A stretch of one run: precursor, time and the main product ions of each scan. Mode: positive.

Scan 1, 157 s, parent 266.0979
Dominant, above 33% of base peak: [136.066]
Intermediate, 8-33%: [130.163	73.027]
Minor, below 8%: [174.993	164.031	163.110	158.099	148.047	137.071	132.046	131.035	128.071	119.040	115.073	104.013	103.043	98.062	83.053	78.984	71.058	69.069	59.050]

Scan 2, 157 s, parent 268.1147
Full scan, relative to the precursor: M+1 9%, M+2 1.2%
Dominant, above 33% of base peak: [136.066]

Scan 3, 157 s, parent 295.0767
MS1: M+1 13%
Dominant, above 33% of base peak: [159.033	136.068]

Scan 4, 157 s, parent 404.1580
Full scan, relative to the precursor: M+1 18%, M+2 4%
Dominant, above 33% of base peak: [136.066]
Intermediate, 8-33%: [268.115]

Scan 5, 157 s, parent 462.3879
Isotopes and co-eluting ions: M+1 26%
Dominant, above 33% of base peak: [136.066]
Intermediate, 8-33%: [268.115]

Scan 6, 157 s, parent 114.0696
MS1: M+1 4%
Dominant, above 33% of base peak: [44.051]
Intermediate, 8-33%: [43.031]
Minor, below 8%: [114.071]

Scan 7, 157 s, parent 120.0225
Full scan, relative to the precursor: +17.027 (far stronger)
Dominant, above 33% of base peak: [114.073	102.095	93.032	92.027	77.039	72.044	66.017	65.013	52.020	44.050]
Intermediate, 8-33%: [118.091	107.060	90.968	86.075	80.047	78.032	60.080	56.058	45.041	43.018	41.019	40.022]

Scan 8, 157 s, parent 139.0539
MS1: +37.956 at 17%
Dominant, above 33% of base peak: [139.053	119.037	112.042]
Intermediate, 8-33%: [121.043	111.039	96.047	95.049	94.039	92.026	83.044	82.042	68.037	67.029	56.034	55.030]
Minor, below 8%: [122.030	93.049	84.054	77.040	69.034	65.016	43.020]

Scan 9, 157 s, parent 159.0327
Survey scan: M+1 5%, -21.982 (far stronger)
Dominant, above 33% of base peak: [132.084	131.074	130.070	121.045	119.042	112.048	109.051	103.056	99.036	95.080	82.068	77.038	76.931	76.040	54.982	53.058	49.901	48.032]
Intermediate, 8-33%: [99.917	75.054	74.035	70.969]

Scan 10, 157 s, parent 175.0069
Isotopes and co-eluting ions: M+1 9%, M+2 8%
Dominant, above 33% of base peak: [132.047	130.070]
Intermediate, 8-33%: [157.084	117.063	104.053	103.055	74.933]
Minor, below 8%: [158.062	122.965	122.140	91.056	87.021	82.040	77.052	70.067	63.932	59.050	55.039	50.903	42.960	42.016	41.041]

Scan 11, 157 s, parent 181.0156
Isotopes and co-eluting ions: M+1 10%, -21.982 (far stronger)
Dominant, above 33% of base peak: [98.978]
Intermediate, 8-33%: [130.075	71.956	54.987	45.034]
Minor, below 8%: [166.152	143.091	136.071	134.069	132.029	124.135	111.908	107.052	98.035	83.065	64.946	50.035	47.948	46.912	45.949	42.047	40.969]

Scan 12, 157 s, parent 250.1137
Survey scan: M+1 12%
Dominant, above 33% of base peak: [114.070]
Minor, below 8%: [86.073	44.050]

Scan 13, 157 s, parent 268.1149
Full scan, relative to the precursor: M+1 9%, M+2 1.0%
Dominant, above 33% of base peak: [136.066]

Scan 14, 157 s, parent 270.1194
Dominant, above 33% of base peak: [136.066]
Minor, below 8%: [138.070	137.068]

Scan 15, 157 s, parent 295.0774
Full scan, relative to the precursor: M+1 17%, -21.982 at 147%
Dominant, above 33% of base peak: [159.033]

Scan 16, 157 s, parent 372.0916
Dominant, above 33% of base peak: [159.035	136.066	85.030]
Intermediate, 8-33%: [60.081]
Minor, below 8%: [372.093	313.251	211.213	144.108]

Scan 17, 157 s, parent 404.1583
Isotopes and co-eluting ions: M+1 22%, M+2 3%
Dominant, above 33% of base peak: [136.066]
Intermediate, 8-33%: [268.117]

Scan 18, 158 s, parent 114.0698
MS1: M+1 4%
Dominant, above 33% of base peak: [44.052]
Intermediate, 8-33%: [43.031]
Minor, below 8%: [114.070]

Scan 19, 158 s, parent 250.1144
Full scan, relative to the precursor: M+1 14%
Dominant, above 33% of base peak: [114.070]
Minor, below 8%: [86.073	44.051]

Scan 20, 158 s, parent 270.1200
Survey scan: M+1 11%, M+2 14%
Dominant, above 33% of base peak: [136.066	114.070]
Intermediate, 8-33%: [138.070	137.070]
Minor, below 8%: [86.072]

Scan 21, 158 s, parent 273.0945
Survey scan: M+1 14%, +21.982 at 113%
Dominant, above 33% of base peak: [137.050]

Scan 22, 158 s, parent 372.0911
Dominant, above 33% of base peak: [137.051]
Intermediate, 8-33%: [136.064	85.030]
Minor, below 8%: [60.082]

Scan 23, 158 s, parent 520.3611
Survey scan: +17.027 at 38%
Dominant, above 33% of base peak: [184.080]
Intermediate, 8-33%: [136.068]
Minor, below 8%: [520.358	502.362	348.876	125.002	89.060	86.096]

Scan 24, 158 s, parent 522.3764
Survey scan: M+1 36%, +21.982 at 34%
Dominant, above 33% of base peak: [184.080]
Minor, below 8%: [522.373]

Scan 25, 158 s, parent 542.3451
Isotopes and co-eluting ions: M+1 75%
Dominant, above 33% of base peak: [184.078]
Intermediate, 8-33%: [522.383	136.068]
Minor, below 8%: [542.340	483.275	407.153	146.983	86.100]

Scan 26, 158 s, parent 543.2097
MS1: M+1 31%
Dominant, above 33% of base peak: [408.149	136.064]
Intermediate, 8-33%: [390.133	270.934	184.076	159.033]
Minor, below 8%: [484.267	483.266	407.145	370.996	369.003	333.035	276.096	185.080	146.985	137.066	119.039	112.902	104.112	101.116	99.919	93.094]

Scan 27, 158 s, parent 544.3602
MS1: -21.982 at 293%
Dominant, above 33% of base peak: [544.358	485.289	184.082]
Intermediate, 8-33%: [339.304	146.988	136.066	86.097]
Minor, below 8%: [409.149	408.161	361.285]

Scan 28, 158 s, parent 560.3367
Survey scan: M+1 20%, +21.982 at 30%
Dominant, above 33% of base peak: [560.337	544.351	501.253	485.289	184.082	162.958]
Intermediate, 8-33%: [534.020	443.280	339.317	188.984	146.985	104.110	86.101]
Minor, below 8%: [293.103	195.789	193.968	189.994	183.054	160.073	140.828	136.058	71.072]

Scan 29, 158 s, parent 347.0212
Dominant, above 33% of base peak: [311.044	210.980	174.999]
Intermediate, 8-33%: [193.020]
Minor, below 8%: [329.026	297.770	268.071	236.083	235.913	234.874	229.850	229.130	228.918	228.138	226.997	226.077	216.094	164.081	145.084	123.082	114.068	63.962]

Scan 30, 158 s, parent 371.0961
Dominant, above 33% of base peak: [136.064]
Intermediate, 8-33%: [333.020	235.026	190.029	181.012	159.033	129.060	111.046	101.061	85.030	40.960]
Minor, below 8%: [180.179	175.002	155.985	121.105	120.884	119.040	87.042	86.033	73.027	69.066	55.058]

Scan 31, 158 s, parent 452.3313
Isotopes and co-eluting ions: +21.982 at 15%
Dominant, above 33% of base peak: [452.333]
Intermediate, 8-33%: [240.106	184.078	136.068	104.107	86.094]
Minor, below 8%: [280.287	255.174	181.038	156.017	135.068	125.004	114.068	105.090	101.895	99.117	96.920	83.064	60.080	59.000	42.978	40.015]

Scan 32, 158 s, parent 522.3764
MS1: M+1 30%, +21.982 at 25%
Dominant, above 33% of base peak: [184.080]
Minor, below 8%: [522.383]

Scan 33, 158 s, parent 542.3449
Dominant, above 33% of base peak: [184.080]
Minor, below 8%: [522.367	483.272	407.165	136.068	98.987	86.101]

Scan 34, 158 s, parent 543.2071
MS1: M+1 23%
Dominant, above 33% of base peak: [408.155	136.064]
Intermediate, 8-33%: [390.142	184.080]
Minor, below 8%: [483.260	407.153	406.901	371.001	369.009	350.140	333.030	276.101	270.941	182.867	181.021]

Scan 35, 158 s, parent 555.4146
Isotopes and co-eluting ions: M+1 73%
Dominant, above 33% of base peak: [184.076]
Minor, below 8%: [484.252	408.158	339.162	311.051	258.984	257.879	250.742	247.220	238.115	203.000	181.222	177.119	176.107	173.809	159.031	155.871	143.868	136.181	136.068	86.097	45.990]

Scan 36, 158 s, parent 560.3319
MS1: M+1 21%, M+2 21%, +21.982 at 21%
Dominant, above 33% of base peak: [560.327	501.253	162.960	86.098]
Intermediate, 8-33%: [339.299	293.117	268.112	196.986	184.082	104.106]
Minor, below 8%: [220.777	217.984	216.871	203.064	202.234	187.944	170.980	157.142	151.008	149.031	146.983	144.932]

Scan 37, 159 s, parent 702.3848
Dominant, above 33% of base peak: [184.082]
Intermediate, 8-33%: [185.082]
Minor, below 8%: [684.573	643.311	632.481	566.321	560.863	560.337	544.368	501.253	485.261	288.124	181.017	174.792	162.965	125.001	86.100]

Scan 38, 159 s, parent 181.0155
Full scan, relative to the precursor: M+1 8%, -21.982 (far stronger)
Dominant, above 33% of base peak: [98.978]
Intermediate, 8-33%: [54.989]
Minor, below 8%: [172.830	165.140	135.089	131.928	129.089	125.983	125.114	124.119	123.084	92.053	83.084	71.952	59.978	47.923	45.925	45.051	44.051	43.922	43.019	41.949]

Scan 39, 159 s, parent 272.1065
Dominant, above 33% of base peak: [136.066]
Minor, below 8%: [119.037	114.070]

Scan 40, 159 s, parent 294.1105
Dominant, above 33% of base peak: [136.066]
Minor, below 8%: [181.019	159.033	137.073	119.039	113.044	99.023	73.033]

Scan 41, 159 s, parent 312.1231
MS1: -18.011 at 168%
Dominant, above 33% of base peak: [136.066]
Minor, below 8%: [210.982	176.006	175.001	155.994	137.066	92.029	71.013]

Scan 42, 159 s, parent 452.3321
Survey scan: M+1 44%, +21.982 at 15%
Dominant, above 33% of base peak: [452.327	104.109]
Intermediate, 8-33%: [240.102	184.078	181.033	86.098]
Minor, below 8%: [280.280	166.071	153.051	141.035	136.066	125.004	124.166	114.067	108.861	97.104	94.960	89.024	87.974	80.951	71.076	60.083]

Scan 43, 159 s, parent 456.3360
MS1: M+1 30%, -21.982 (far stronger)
Dominant, above 33% of base peak: [397.267]
Intermediate, 8-33%: [456.341	452.321	146.983	86.097]
Minor, below 8%: [358.021	322.106	303.770	288.821	280.292	243.239	240.117	224.150	220.945	196.976	174.908	151.161	136.061	135.088	120.084	104.103	97.935]

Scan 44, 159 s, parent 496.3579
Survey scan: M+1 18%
Dominant, above 33% of base peak: [184.080]
Minor, below 8%: [397.261	86.098]

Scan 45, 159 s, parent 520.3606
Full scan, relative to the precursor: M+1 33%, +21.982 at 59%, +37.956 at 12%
Dominant, above 33% of base peak: [184.080]
Minor, below 8%: [520.361	502.346	136.065	86.097]

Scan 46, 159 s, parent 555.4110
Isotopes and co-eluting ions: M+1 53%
Dominant, above 33% of base peak: [184.076]
Minor, below 8%: [520.365	404.007	387.404	386.141	367.857	344.168	315.209	288.955	288.817	287.023	277.775	258.824	247.198	245.282	237.959	222.879	196.978	186.166	156.931	125.003	86.097]

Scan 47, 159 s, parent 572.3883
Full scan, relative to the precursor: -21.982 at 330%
Dominant, above 33% of base peak: [572.384	513.317	184.082	104.112]
Intermediate, 8-33%: [436.272	367.326	347.248	273.929	268.117	259.992	236.179	225.001	207.065	205.787	205.120	188.814	181.006	177.020	136.071	132.893	86.097	70.929]

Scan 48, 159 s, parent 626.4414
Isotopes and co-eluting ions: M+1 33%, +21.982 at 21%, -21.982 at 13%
Dominant, above 33% of base peak: [626.439	184.078	104.113]
Intermediate, 8-33%: [608.448]
Minor, below 8%: [572.307	568.069	513.333	333.808	308.805	296.118	292.985	258.126	222.045	181.016	171.197	136.070	128.007	114.071	88.077	86.092	65.927	60.079]

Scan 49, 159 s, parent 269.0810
Dominant, above 33% of base peak: [137.070	136.068]

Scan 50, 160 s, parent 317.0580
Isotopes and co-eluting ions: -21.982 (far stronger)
Dominant, above 33% of base peak: [137.068	136.068]
Minor, below 8%: [181.017]

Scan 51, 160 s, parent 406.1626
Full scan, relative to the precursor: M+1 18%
Dominant, above 33% of base peak: [137.070	136.068]
Intermediate, 8-33%: [270.118	269.119	138.074]
Minor, below 8%: [268.110]

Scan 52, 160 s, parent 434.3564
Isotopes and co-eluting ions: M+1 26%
Dominant, above 33% of base peak: [434.357]
Intermediate, 8-33%: [184.078	125.003	86.098]
Minor, below 8%: [270.118	269.117	268.124	181.016	166.075	138.074	137.068	136.068	98.985	71.077	60.081]

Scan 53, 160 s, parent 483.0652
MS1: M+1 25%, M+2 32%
Dominant, above 33% of base peak: [434.363	311.042	210.976]
Intermediate, 8-33%: [347.021	184.080	125.009]
Minor, below 8%: [352.192	342.306	329.054	327.959	311.661	305.254	253.082	228.992	201.912	185.088	181.014	175.004	136.066	101.112	99.916	86.105]

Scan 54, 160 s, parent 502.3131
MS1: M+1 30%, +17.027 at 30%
Dominant, above 33% of base peak: [443.272	361.288	104.109]
Intermediate, 8-33%: [366.097	330.294	311.051	105.075	97.068	55.018	44.051]
Minor, below 8%: [146.990	143.089	131.083	121.105	120.963	119.091	117.841	91.061	86.102	70.080	67.055	58.002]

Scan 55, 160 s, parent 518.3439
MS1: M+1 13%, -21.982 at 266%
Dominant, above 33% of base peak: [518.344	459.264	313.284	146.987]
Intermediate, 8-33%: [443.278	439.705	361.291	268.115	184.080	136.068	104.110	86.100]
Minor, below 8%: [203.180	162.187	159.030	137.139	114.077	83.092	79.109	77.112	71.079	43.038]

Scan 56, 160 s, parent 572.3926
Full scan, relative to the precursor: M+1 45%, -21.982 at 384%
Dominant, above 33% of base peak: [513.297	459.261	104.110]
Intermediate, 8-33%: [518.353	448.453	396.970	395.988	391.123	371.310	338.215	313.296	312.270	281.048	278.237	268.108	262.044	184.084	180.983	156.172	146.988	86.100	80.999]

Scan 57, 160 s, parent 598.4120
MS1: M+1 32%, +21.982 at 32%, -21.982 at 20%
Dominant, above 33% of base peak: [598.415	184.078	104.112]
Intermediate, 8-33%: [580.401]
Minor, below 8%: [596.560	572.401	539.337	521.349	513.320	426.958	406.952	326.896	290.920	258.123	125.001	86.098]

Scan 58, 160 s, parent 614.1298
Dominant, above 33% of base peak: [598.412	442.101]
Intermediate, 8-33%: [580.411	555.306	540.957	478.093	391.704	347.021	342.036	247.019	184.086	104.112]
Minor, below 8%: [310.190	287.042	282.907	258.110	221.091	203.002	183.117	115.078	89.064	50.928]

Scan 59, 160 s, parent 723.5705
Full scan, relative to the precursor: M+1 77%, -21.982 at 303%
Dominant, above 33% of base peak: [723.569]
Intermediate, 8-33%: [664.492]
Minor, below 8%: [540.493	442.107	343.230	305.082	291.747	284.176	259.222	249.746	242.118	222.827	187.028	184.071	179.118	174.104	171.024	138.004	137.048	93.094	89.063	86.097]

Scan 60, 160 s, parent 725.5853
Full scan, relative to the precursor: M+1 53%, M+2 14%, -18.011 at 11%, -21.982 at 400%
Dominant, above 33% of base peak: [725.585	666.504]
Intermediate, 8-33%: [723.572]
Minor, below 8%: [664.496	542.514	540.499	347.018	340.284	324.304	317.316	315.804	220.830	216.015	206.067	177.190	175.187	131.001	114.067	86.098	81.910	72.913	66.078]

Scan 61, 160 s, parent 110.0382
Dominant, above 33% of base peak: [110.038	83.034	72.881	71.926	67.100	65.900	64.000	60.976	60.018	59.909	58.069	56.898	56.055	55.034	53.950	52.941	51.950	48.973	45.014	44.913	43.021	41.976]

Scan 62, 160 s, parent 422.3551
Dominant, above 33% of base peak: [137.048	119.038	110.038	94.043]
Intermediate, 8-33%: [422.353	92.026	82.041	67.031	55.031]
Minor, below 8%: [184.080	124.999	120.022	86.097	83.025]

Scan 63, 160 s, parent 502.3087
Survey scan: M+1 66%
Dominant, above 33% of base peak: [361.291]
Intermediate, 8-33%: [443.262	442.103	422.356	269.241	203.188	164.013	135.120	129.060	121.104	105.072	104.109	86.096]
Minor, below 8%: [119.097	117.067	109.107	95.090	93.074	91.054	81.074	67.056	44.052]

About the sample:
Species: Homo sapiens
Mass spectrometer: ABI Sciex 6600 TripleTOF
Study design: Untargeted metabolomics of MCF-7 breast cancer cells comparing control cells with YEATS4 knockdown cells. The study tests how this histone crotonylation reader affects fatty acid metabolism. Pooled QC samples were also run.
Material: breast cancer cells
Genotype: YEATS8 knockdown
Strain: MCF-7
Sample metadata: sample source: MCF-7 cell; chromatography: Reversed phase; ACQUITY UPLC BEH Amide (100 x 2.1mm,1.7um)
Dataset: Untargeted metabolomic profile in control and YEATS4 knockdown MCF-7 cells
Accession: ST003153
